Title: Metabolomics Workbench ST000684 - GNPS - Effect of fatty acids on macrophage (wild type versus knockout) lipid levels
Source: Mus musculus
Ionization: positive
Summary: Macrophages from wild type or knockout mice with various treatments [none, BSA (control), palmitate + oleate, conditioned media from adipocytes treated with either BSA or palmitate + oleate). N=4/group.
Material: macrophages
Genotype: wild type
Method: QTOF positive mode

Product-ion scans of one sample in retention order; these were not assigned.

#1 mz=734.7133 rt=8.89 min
734.7112 100
633.6381 67
184.0737 43
632.6356 10
615.6216 9
635.6517 7
549.4930 5
59.0636 4
658.6458 4
264.2648 3
699.6962 3

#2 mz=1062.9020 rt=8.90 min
672.6248 100
1062.9128 69
413.2658 11

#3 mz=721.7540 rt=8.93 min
721.7546 100
88.1126 24
686.6177 11
634.6540 6
606.5533 5
704.6271 4
397.2737 4
634.6326 3
580.5433 3
339.2930 3
59.0620 2
422.3799 2
421.3720 2
184.0759 2
340.2988 2
422.3606 2
340.2847 1
313.2722 1
719.2761 1

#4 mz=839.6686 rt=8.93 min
839.6725 100
654.5515 14
655.5553 2
762.5070 2
774.5634 2
653.5632 1
550.4907 1
774.5182 1
576.5101 1
548.4783 1
762.4810 1
792.5445 1
792.5872 1
549.4890 1
583.4407 1
752.5455 1
822.7075 1
548.4503 1
585.4483 1
523.4725 1
804.6988 1
449.3547 1

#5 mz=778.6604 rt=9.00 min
778.6552 100
743.6166 64
473.3292 20
221.0465 12
725.6208 6
761.6214 5
461.2953 5
387.2931 4
743.7347 4
593.5585 3
193.0160 3
209.0156 3
637.5391 3

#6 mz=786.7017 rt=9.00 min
786.6998 100
184.0729 18
88.1130 7
601.5148 4
699.6050 2
579.5274 2
207.9966 2
395.3414 1
645.6224 1
185.0755 1
727.5267 1
125.0007 1
784.2116 1
768.7617 1
601.4786 1
727.4601 1
645.4790 1
392.2968 1

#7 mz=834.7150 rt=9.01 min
834.7043 100
817.6956 25
561.4509 16
563.4646 16
355.0716 11
357.0688 11
356.0698 10
547.4734 9
549.4907 8
589.4831 6
281.0514 6
358.0695 5
799.6857 4
545.4542 4
535.4449 4
521.4597 4
221.0842 3
283.0504 3
282.0508 3
747.4950 3
505.1068 2
577.5235 2

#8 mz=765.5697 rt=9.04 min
765.5621 100
580.5369 65
102.1277 19
646.6467 12
748.5593 7
624.4886 7
579.5479 5

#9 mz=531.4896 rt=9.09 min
531.4883 100
123.1170 5
494.9356 2
104.9972 2
495.4358 2
458.3904 1
413.2732 1
81.0710 1
124.1236 1
345.2020 1
513.3400 1
495.4575 1
494.9725 1
121.1057 1

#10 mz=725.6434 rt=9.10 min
725.6467 100
362.2831 17
361.2722 14
364.2664 12
59.0615 11
666.4756 10
707.6902 9
335.1236 9
627.5168 6
584.5204 6
627.5676 5
542.4721 5
707.5720 5
584.4940 4
624.6399 4
665.4438 3
690.5313 3
542.4938 3
335.1089 3
610.5118 3
365.2526 3
413.2556 3

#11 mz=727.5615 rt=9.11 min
727.5681 100
255.2091 17
532.4828 5
583.4557 5
449.3612 3
531.9883 3
709.6196 3
709.6794 3
629.5229 3
686.4427 2
692.6678 2
681.4338 2
531.4675 2
458.3913 1
147.1169 1
414.2550 1
611.4555 1
530.4805 1
285.2534 1
173.1290 1
363.3109 1
125.1383 1

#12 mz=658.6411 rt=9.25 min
640.6302 100
658.6477 52
360.3531 16

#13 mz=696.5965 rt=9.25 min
696.5978 100
661.6121 31
581.5436 9
397.3663 7
339.2895 6
423.3820 4
313.2737 4
679.6212 4
637.6698 3
679.4386 2
311.2563 2
59.0626 1

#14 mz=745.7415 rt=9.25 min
745.7383 100
88.1127 62
680.6107 11
604.5370 10
630.5480 9
88.0772 7
647.4974 6
605.5412 5
728.5507 4
641.6322 3
660.6541 3
630.5861 3

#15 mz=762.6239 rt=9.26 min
680.6226 100
762.6146 88
577.5194 11
702.5993 7
184.0722 6

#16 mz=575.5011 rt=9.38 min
575.5024 100
280.1618 14
279.1576 14
149.0228 14
205.0850 8
150.0259 4
206.0883 4
265.2538 1

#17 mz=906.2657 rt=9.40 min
906.2612 100
429.0885 18
355.0691 12
341.0177 4
281.0504 3
221.0837 3
871.7543 2
633.5068 2
605.4779 2
503.1088 1
889.2342 1
889.7484 1
415.0402 1
295.1027 1
579.5282 1
207.0323 1
651.1406 1

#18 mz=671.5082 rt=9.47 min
197.0804 100
393.3013 32
532.5023 28
551.5018 27
573.4706 21
532.4838 18
237.1128 16
653.4655 11
639.4899 10
339.3093 10
475.4335 9
215.1800 8
123.1134 8
532.9869 8
189.1662 7
211.0932 7
654.5034 7
203.1743 7
119.0781 7
241.1926 6
147.1133 5
653.5018 5

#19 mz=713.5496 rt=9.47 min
713.5503 100
197.0811 13
440.3813 4
496.4478 3
439.3740 3
552.5090 2
681.5187 2
412.3504 1
411.3441 1
237.1127 1
468.4215 1
695.5452 1
617.4622 1
468.4019 1
495.4283 1
517.4797 1
631.4799 1
407.3794 1
695.6555 1
467.3972 1
549.3859 1
369.3469 1

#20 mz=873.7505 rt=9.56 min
873.7548 100
617.5145 68
591.4982 43
577.5159 30
589.4804 4
279.2313 3

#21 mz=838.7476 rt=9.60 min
838.7490 100
653.5474 56
551.5068 30
761.5100 20
565.4824 19
547.4734 17
773.5489 14
791.5553 9
523.4691 5
467.3763 4
821.7329 3

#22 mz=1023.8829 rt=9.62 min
1023.8829 100
184.0723 12
59.0629 1
769.6590 1
767.6381 1
741.6307 1
739.6076 1

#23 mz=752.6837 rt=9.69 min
734.7383 100
361.2736 19
716.7282 18
392.2930 15
389.3083 12
611.5392 12
509.4514 10
507.4370 9
481.4245 9
369.3531 8
338.3429 7
493.4249 7
356.3522 6
535.4689 6
495.4402 6
479.4015 5
396.4223 5
735.4844 5
364.2628 4
735.5250 4

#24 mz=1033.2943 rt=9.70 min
1033.2933 100
938.5847 10
984.7722 9
850.7803 8
1000.8182 8
998.6519 7
938.5457 6
974.7896 5
824.4630 5
1016.8617 5
998.7573 5
937.5562 4
984.8268 4
69.0459 4
730.5216 3
836.5366 3
616.4976 3
956.5873 3
1000.7742 3
1000.8481 3
1016.8297 3
71.0607 3

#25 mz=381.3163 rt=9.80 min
102.1280 100
103.1313 41
363.3082 5

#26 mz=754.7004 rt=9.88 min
509.4568 100
495.4443 74
481.4220 57
537.4917 31
523.4733 21
409.3771 11
719.6827 9
551.4987 9
467.4185 7
409.3994 7
639.5728 6
177.1620 4

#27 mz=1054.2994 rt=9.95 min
1054.3000 100
355.0698 12
429.0858 7
503.1056 6
281.0504 5
221.0836 3
1037.2786 2
341.0177 2
577.1263 2
415.0355 1
295.1017 1
184.0723 1
369.1194 1
207.0316 1
266.9960 1

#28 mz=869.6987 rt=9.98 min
524.4749 100
523.4713 68
624.5070 26
596.4745 24
852.7164 22
595.4754 11
623.5064 9
684.6003 5
311.2367 5

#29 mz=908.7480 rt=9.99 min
891.7903 100
561.4926 42
637.5238 22
873.7714 17
623.5163 16
611.5095 11
430.0914 11
649.5316 9
635.5507 9
873.8027 8
593.5452 8
890.8262 8
849.6893 8
634.5344 7
609.4823 7
431.0831 7
623.4857 6
355.0763 6
592.5322 5
341.0196 5
587.5027 5
149.1345 5

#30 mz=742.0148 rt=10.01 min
742.0099 100
577.8533 24
659.9298 11
627.5383 9
576.8406 1
706.6735 1
725.5177 1

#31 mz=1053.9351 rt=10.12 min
1053.9288 100
184.0724 11
355.0701 6
429.0898 3
769.6596 3
503.1057 3
281.0503 2
221.0834 1
1037.2717 1
577.1241 1
341.0144 1
797.6797 1
295.1026 1
415.0310 1
369.1181 1

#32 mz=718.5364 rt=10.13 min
718.5401 100
603.5297 56
577.5121 22
701.5251 8
184.0776 8
701.7267 6
339.2988 6
313.2690 5
683.6796 4
701.6909 3
700.7244 3
282.2819 3
701.5684 2
701.6555 2

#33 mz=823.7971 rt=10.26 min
550.4908 100
549.4877 49
578.5225 48
524.4762 44
552.5075 37
523.4723 23
551.5017 18
577.5173 16

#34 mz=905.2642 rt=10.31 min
905.2717 100
622.4894 8
600.8708 5
625.5180 4

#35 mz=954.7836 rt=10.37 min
954.7749 100
697.5187 14
671.4980 10
59.0629 5
847.5395 2
609.5138 2
606.5419 1
669.5093 1
937.7723 1
654.5559 1
907.6177 1
653.5414 1
605.5453 1
652.5309 1
625.5070 1
937.8033 1
673.5472 1
655.5497 1

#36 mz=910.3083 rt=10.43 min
910.3024 100
606.8475 21
607.8521 21
608.8608 17
605.8422 17
609.8667 14
610.8722 11
611.8787 8
612.8876 4
613.8897 2
604.8358 1

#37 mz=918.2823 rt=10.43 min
613.8911 100
614.8986 37
612.8853 36
615.8951 6
611.9024 6
915.4155 4

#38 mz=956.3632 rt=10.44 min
956.3599 100
673.5160 26
699.5318 24
59.0632 4
939.7856 3
611.5378 3
609.5277 2
387.2889 1
635.5397 1

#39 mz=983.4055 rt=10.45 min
983.3946 100
700.5390 52
923.3100 21
638.5590 18
699.5403 14
726.5601 12
637.5516 9
88.1129 9
925.3345 9
924.3112 8
674.5239 7
673.5145 6
636.5390 6
699.5108 6
281.0489 4
676.5292 4
966.8203 4
635.5445 3
429.0970 3
924.3339 3
699.5681 3
610.5107 3

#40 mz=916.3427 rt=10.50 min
916.3409 100
611.8790 42
612.8859 40
613.8905 17
610.8721 4
614.8951 2

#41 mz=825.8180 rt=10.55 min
825.8112 100
552.5071 22
551.5045 11
752.7285 5
524.4753 3
580.5374 2
686.6827 2
523.4695 2
823.1749 1
579.5344 1

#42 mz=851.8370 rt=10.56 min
578.5228 100
552.5070 68
577.5195 64
551.5039 43
550.4922 16
580.5377 12
549.4885 9
579.5317 8
606.5554 6
834.7659 4

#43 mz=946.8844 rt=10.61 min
643.9310 100
642.9250 99
644.9456 47
610.8685 43
611.8765 43
612.8819 27
645.9492 23
88.1131 10
861.7227 10
613.8980 9
911.8742 6
689.5695 6
609.8644 6
641.9151 5
929.9145 5
689.5380 5
929.9376 4
641.9451 4
663.5331 4
601.5547 4

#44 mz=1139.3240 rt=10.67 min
1139.3220 100
355.0637 21
371.0981 15
372.0982 13
445.1170 12
356.0742 11
429.0896 10
357.0646 9
341.0191 8
281.0529 7
373.0970 6
297.0845 5
447.1256 4
431.0844 4
519.1329 4
1130.7748 4
371.1137 4
520.1418 4
1104.8707 3
343.0190 3
342.0098 3
503.1004 3

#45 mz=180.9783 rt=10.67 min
98.9752 100
121.1197 68
139.9674 66
61.0687 50
122.9769 35
77.0486 31
105.0318 30
123.0784 26
121.0315 26
85.0331 26
117.0555 25
139.0852 23
123.0411 22
121.9671 22
180.9801 21
122.9424 18
94.0686 15
153.0720 15
54.9846 15
79.0570 14
122.9866 13
139.9993 12

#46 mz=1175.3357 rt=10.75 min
1175.3411 100
355.0664 21
371.0966 15
445.1123 13
430.0795 11
429.0866 10
371.1147 9
372.0992 8
341.0275 8
356.0625 8
373.0974 8
357.0619 8
267.0045 7
281.0478 7
897.7196 7
356.0770 5
282.0447 5
221.0867 5
1115.7823 5
342.0193 5
445.1389 4
446.1102 3

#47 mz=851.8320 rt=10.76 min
851.8321 100
579.5337 26
551.5018 18
778.7432 3
578.5216 2
565.5150 1
816.6537 1

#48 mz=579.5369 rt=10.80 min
301.1409 100
579.5351 52

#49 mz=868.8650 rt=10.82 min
581.5385 100
580.5361 95
579.5334 49

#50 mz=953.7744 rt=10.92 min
871.7709 100
953.7814 63
868.7750 4

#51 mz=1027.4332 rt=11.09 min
634.9330 100
1027.4382 98
635.9455 18
760.0172 15
633.9343 13
1009.9526 4

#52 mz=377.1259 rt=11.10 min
256.9629 100
377.1259 63
261.0415 25
217.0514 18
360.3249 18
149.0217 14
294.2141 10
342.3055 9
226.9962 7
291.1919 7
88.1127 5
160.9925 4

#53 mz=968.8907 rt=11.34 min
968.8997 100
951.8776 15
619.6033 13
593.5867 6
669.6199 4
591.5710 4
621.6220 3
683.5945 3
667.6035 3
711.6268 3
681.5835 3
695.6292 2
639.5709 2
647.6335 2
626.5238 2
627.5242 2
613.5571 2
710.6096 2
641.5844 2
853.8522 2
622.6193 2
629.5439 2

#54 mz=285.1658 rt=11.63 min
285.1672 100
226.9949 20
155.0303 17
229.1044 11
181.0145 9
165.0035 4
142.0856 3
225.0065 3
88.1121 3
225.0542 2
201.1233 2
173.0400 2
183.9522 1
268.1295 1
267.1776 1
224.9404 1
89.1158 1
200.9698 1

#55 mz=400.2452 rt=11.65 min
88.1122 100
238.9530 10
382.3062 10
339.9306 8
340.3615 7
311.3008 6
339.9709 5
383.1827 4
287.9594 4
280.9483 4
365.1922 4

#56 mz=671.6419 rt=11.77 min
671.6434 100
393.2975 5
573.4836 4
551.5017 3
635.0974 3
635.6014 2
123.1164 2
669.4962 1
301.1401 1
547.0161 1

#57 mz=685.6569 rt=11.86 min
685.6596 100
391.2853 3
123.1158 2
649.1135 2
649.6196 1
468.4088 1
149.0221 1
279.1591 1
440.3799 1
668.5179 1
467.4113 1

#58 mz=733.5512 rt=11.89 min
733.5544 100
184.0730 12
716.5991 3
185.0733 2
413.2625 1
455.3132 1
629.9221 1
673.7983 1
548.3245 1
618.5513 1
301.1332 1
638.1602 1
635.5162 1
631.5420 1
629.8618 1
629.5714 1
629.8171 1
577.5332 1
542.1385 1

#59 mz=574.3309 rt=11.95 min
279.1584 100
149.0228 49
205.0853 35
574.3388 7

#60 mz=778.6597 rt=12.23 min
743.6221 100
778.6569 90
473.3291 32
221.0477 20
761.6263 13
725.6144 12
461.2912 7
387.2907 5
116.1426 4

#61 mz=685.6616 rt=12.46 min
685.6586 100
391.2859 2
649.1118 2
123.1156 1
649.6316 1
149.0237 1
468.4129 1
467.4095 1
408.3135 1
